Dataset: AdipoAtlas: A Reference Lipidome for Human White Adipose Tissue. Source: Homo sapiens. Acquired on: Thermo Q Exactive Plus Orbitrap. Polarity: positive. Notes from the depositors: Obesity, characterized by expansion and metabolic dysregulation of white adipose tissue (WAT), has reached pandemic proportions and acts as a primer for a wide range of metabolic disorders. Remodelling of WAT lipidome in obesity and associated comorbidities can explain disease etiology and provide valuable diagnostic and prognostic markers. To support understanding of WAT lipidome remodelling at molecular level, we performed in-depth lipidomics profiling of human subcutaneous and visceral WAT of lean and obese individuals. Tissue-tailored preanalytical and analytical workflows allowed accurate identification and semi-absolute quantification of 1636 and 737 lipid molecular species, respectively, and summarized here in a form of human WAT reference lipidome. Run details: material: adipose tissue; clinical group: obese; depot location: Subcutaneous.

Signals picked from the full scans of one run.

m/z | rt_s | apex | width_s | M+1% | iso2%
414.337 | 104 | 2.4e5 | 16 | - | -
534.858 | 104 | 2.4e6 | 15 | - | -
169.086 | 104 | 1.3e6 | 9 | - | -
781.041 | 104 | 1.1e6 | 20 | 51 | -
532.297 | 104 | 3.4e5 | 16 | - | -
341.263 | 104 | 2.9e5 | 27 | - | -
323.723 | 104 | 2.5e5 | 9 | - | -
760.031 | 104 | 2.4e5 | 13 | - | -
166.073 | 105 | 3.6e5 | 9 | - | -
290.189 | 105 | 2.6e5 | 16 | - | -
766.524 | 106 | 1.8e6 | 19 | 87 | -
157.086 | 106 | 1.6e6 | 3 | - | -
418.265 | 106 | 8.0e5 | 12 | - | -
485.858 | 106 | 6.6e5 | 11 | - | -
584.401 | 106 | 5.3e5 | 13 | - | -
204.994 | 106 | 4.1e5 | 29 | - | -
449.327 | 106 | 2.7e5 | 11 | - | -
736.528 | 106 | 2.7e5 | 8 | - | -
526.395 | 106 | 2.3e5 | 11 | - | -
532.325 | 106 | 7.9e5 | 10 | - | -
197.079 | 106 | 6.5e5 | 14 | - | -
513.388 | 106 | 5.6e5 | 11 | 57 | -
542.391 | 106 | 3.1e5 | 11 | - | -
588.360 | 106 | 2.9e5 | 16 | - | -
966.658 | 106 | 2.9e5 | 10 | 56 | -
209.079 | 106 | 2.8e5 | 11 | - | -
597.409 | 106 | 2.6e5 | 11 | 67 | -
254.070 | 106 | 2.4e5 | 8 | - | -
342.254 | 106 | 2.3e5 | 7 | - | -
543.301 | 106 | 2.3e5 | 14 | - | -
565.284 | 107 | 2.1e6 | 17 | 29 | -
502.348 | 107 | 1.3e6 | 11 | 69 | -
153.114 | 107 | 1.2e6 | 2 | - | -
151.098 | 107 | 1.1e6 | 2 | - | -
527.905 | 107 | 6.4e5 | 10 | 32 | -
192.124 | 107 | 6.3e5 | 2 | - | -
295.217 | 107 | 5.0e5 | 7 | - | -
830.583 | 107 | 4.4e5 | 16 | 90 | -
520.843 | 107 | 2.6e5 | 12 | - | -
300.299 | 107 | 2.6e5 | 6 | - | -
